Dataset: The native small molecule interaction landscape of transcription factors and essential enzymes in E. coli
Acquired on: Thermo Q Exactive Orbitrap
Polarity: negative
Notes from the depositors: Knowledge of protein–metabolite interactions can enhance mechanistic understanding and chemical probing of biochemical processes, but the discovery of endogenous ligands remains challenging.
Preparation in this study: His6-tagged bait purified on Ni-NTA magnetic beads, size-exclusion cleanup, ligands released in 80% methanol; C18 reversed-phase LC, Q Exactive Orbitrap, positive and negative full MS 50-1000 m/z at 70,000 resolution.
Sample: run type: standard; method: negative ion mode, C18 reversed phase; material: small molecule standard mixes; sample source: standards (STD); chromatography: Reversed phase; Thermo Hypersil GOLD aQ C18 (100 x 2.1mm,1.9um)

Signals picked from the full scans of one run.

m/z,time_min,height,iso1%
175.016,5.55,5.7e4,-
950.691,5.55,5.7e4,-
442.842,5.55,5.1e4,-
804.756,5.57,9.9e4,-
395.316,5.57,9.4e4,-
341.269,5.57,7.3e4,-
576.828,5.57,7.1e4,-
507.877,5.57,6.0e4,-
524.869,5.57,5.6e4,-
776.812,5.57,5.6e4,-
164.969,5.57,5.1e4,-
605.807,5.58,8.9e4,-
588.848,5.58,7.0e4,-
620.859,5.58,6.8e4,-
522.800,5.58,6.2e4,-
408.864,5.58,5.0e4,-
820.733,5.60,8.4e4,-
638.833,5.60,6.7e4,-
704.808,5.61,7.2e4,-
329.160,5.61,6.8e4,-
390.914,5.61,6.3e4,-
656.818,5.61,6.3e4,-
318.964,5.61,6.2e4,-
880.759,5.61,5.5e4,-
592.845,5.61,5.3e4,-
439.342,5.63,4.4e4,-
411.347,5.64,7.4e4,-
299.149,5.64,7.1e4,-
312.904,5.64,6.2e4,-
719.789,5.64,5.9e4,-
387.202,5.64,5.6e4,-
327.166,5.66,7.9e4,-
638.776,5.68,7.8e4,-
788.778,5.68,7.4e4,-
560.849,5.68,7.2e4,-
359.945,5.68,5.3e4,-
786.776,5.68,4.6e4,-
652.758,5.69,9.8e4,-
484.853,5.69,9.0e4,-
436.872,5.69,7.6e4,-
806.756,5.69,5.5e4,-
439.854,5.71,1.1e5,-
672.797,5.71,9.9e4,-
292.938,5.71,6.9e4,-
174.894,5.71,6.0e4,-
408.873,5.72,1.2e5,-
573.852,5.72,1.0e5,-
762.776,5.72,9.3e4,-
574.811,5.72,9.1e4,-
508.873,5.72,8.6e4,-
778.756,5.72,6.6e4,-
580.860,5.72,5.5e4,-
738.745,5.72,5.3e4,-
387.275,5.74,1.1e5,-
606.805,5.74,8.5e4,-
396.902,5.74,7.8e4,-
654.810,5.74,7.4e4,-
355.285,5.75,9.6e4,-
552.864,5.75,6.3e4,-
862.779,5.75,5.7e4,-
565.832,5.77,1.0e5,-
408.907,5.77,5.6e4,-
356.087,5.79,8.8e4,-
736.781,5.79,8.7e4,-
278.950,5.79,6.8e4,-
614.794,5.79,6.6e4,-
503.918,5.79,4.7e4,-
323.941,5.80,1.0e5,-
624.798,5.80,6.1e4,-
186.972,5.80,5.7e4,-
454.860,5.80,5.5e4,-
447.844,5.82,1.1e5,-
765.775,5.82,6.1e4,-
380.878,5.82,6.0e4,-
540.827,5.83,1.1e5,-
750.760,5.83,9.7e4,-
734.781,5.83,7.0e4,-
782.770,5.83,6.3e4,-
396.873,5.83,6.0e4,-
293.914,5.83,5.7e4,-
394.102,5.85,1.1e5,-
239.201,5.85,1.0e5,-
619.863,5.86,8.5e4,-
834.713,5.86,8.1e4,-
424.885,5.86,7.9e4,-
958.381,5.86,7.8e4,-
620.858,5.86,6.2e4,-
650.851,5.86,5.6e4,-
538.829,5.88,1.0e5,-
635.840,5.88,8.9e4,-
896.398,5.88,8.5e4,-
345.155,5.88,7.0e4,-
341.196,5.88,6.4e4,-
279.909,5.88,6.1e4,-
844.400,5.88,5.7e4,-
416.932,5.88,5.4e4,-
770.428,5.88,5.2e4,-
325.274,5.90,8.4e4,-
944.404,5.90,8.2e4,-
367.321,5.91,1.0e5,-
554.843,5.91,8.2e4,-
526.860,5.91,7.6e4,-
894.737,5.93,6.9e4,-
864.778,5.93,6.7e4,-
649.854,5.93,6.5e4,-
390.915,5.93,6.1e4,-
749.798,5.94,8.4e4,-
576.809,5.94,7.3e4,-
432.909,5.96,1.1e5,-
601.097,5.96,8.5e4,-
455.162,5.97,9.2e4,-
369.300,5.97,6.0e4,-
318.964,5.97,5.9e4,-
439.378,5.99,1.1e5,-
818.735,5.99,1.0e5,-
421.895,6.00,1.2e5,-
668.789,6.00,9.1e4,-
802.757,6.00,8.7e4,-
312.904,6.00,6.7e4,-
464.301,6.00,6.6e4,-
576.828,6.00,6.4e4,-
793.792,6.00,6.2e4,-
292.948,6.00,5.8e4,-
448.886,6.02,9.8e4,-
372.959,6.04,6.9e4,-
379.321,6.05,5.6e4,-
383.353,6.07,9.3e4,-
456.857,6.07,6.6e4,-
175.016,6.07,6.3e4,-
656.817,6.07,6.1e4,-
650.851,6.07,5.2e4,-
437.363,6.08,8.7e4,-
601.863,6.08,7.0e4,-
172.993,6.08,6.6e4,-
614.793,6.08,6.5e4,-
720.801,6.08,5.8e4,-
572.868,6.10,1.1e5,-
276.961,6.10,9.0e4,-
663.833,6.10,9.0e4,-
286.974,6.10,5.7e4,-
880.755,6.11,6.5e4,-
174.894,6.11,6.3e4,-
647.856,6.11,6.1e4,-
720.788,6.11,5.9e4,-
186.972,6.11,5.7e4,-
776.813,6.13,8.0e4,-
651.795,6.13,7.2e4,-
192.167,6.13,5.5e4,-
481.389,6.13,5.4e4,-
375.275,6.15,9.8e4,-
383.316,6.15,8.6e4,-
392.914,6.15,6.4e4,-
794.789,6.16,1.0e5,-
321.904,6.18,1.0e5,-
734.763,6.18,7.2e4,-
793.791,6.18,6.8e4,-
552.845,6.18,6.7e4,-
468.858,6.18,6.5e4,-
384.906,6.18,5.7e4,-
606.805,6.18,5.4e4,-
778.811,6.19,1.0e5,-
169.437,6.19,8.0e4,-
454.860,6.19,7.5e4,-
292.938,6.19,7.0e4,-
446.869,6.19,5.3e4,-
408.864,6.21,7.1e4,-
560.849,6.21,6.1e4,-
465.234,6.21,5.9e4,-
397.368,6.22,8.9e4,-
596.838,6.22,6.2e4,-
236.932,6.22,5.7e4,-
485.155,6.24,1.1e5,-
297.878,6.24,8.3e4,-
376.878,6.24,7.5e4,-
424.843,6.24,7.0e4,-
174.894,6.24,6.5e4,-
524.868,6.24,6.4e4,-
453.288,6.24,5.7e4,-
457.316,6.25,8.0e4,-
862.778,6.25,7.2e4,-
380.878,6.25,5.9e4,-
690.775,6.25,5.5e4,-
552.845,6.27,8.6e4,-
765.776,6.27,8.2e4,-
619.839,6.27,7.2e4,-
529.268,6.27,5.9e4,-
651.818,6.27,5.9e4,-
688.828,6.27,5.1e4,-
679.812,6.28,9.1e4,-
719.789,6.28,6.5e4,-
220.928,6.28,6.1e4,-
766.774,6.30,1.1e5,-
433.331,6.30,8.4e4,-
460.884,6.30,7.9e4,-
638.832,6.30,6.8e4,-
397.332,6.32,9.2e4,-
503.862,6.32,7.7e4,-
668.789,6.32,7.5e4,-
656.817,6.32,7.1e4,-
568.822,6.32,6.6e4,-
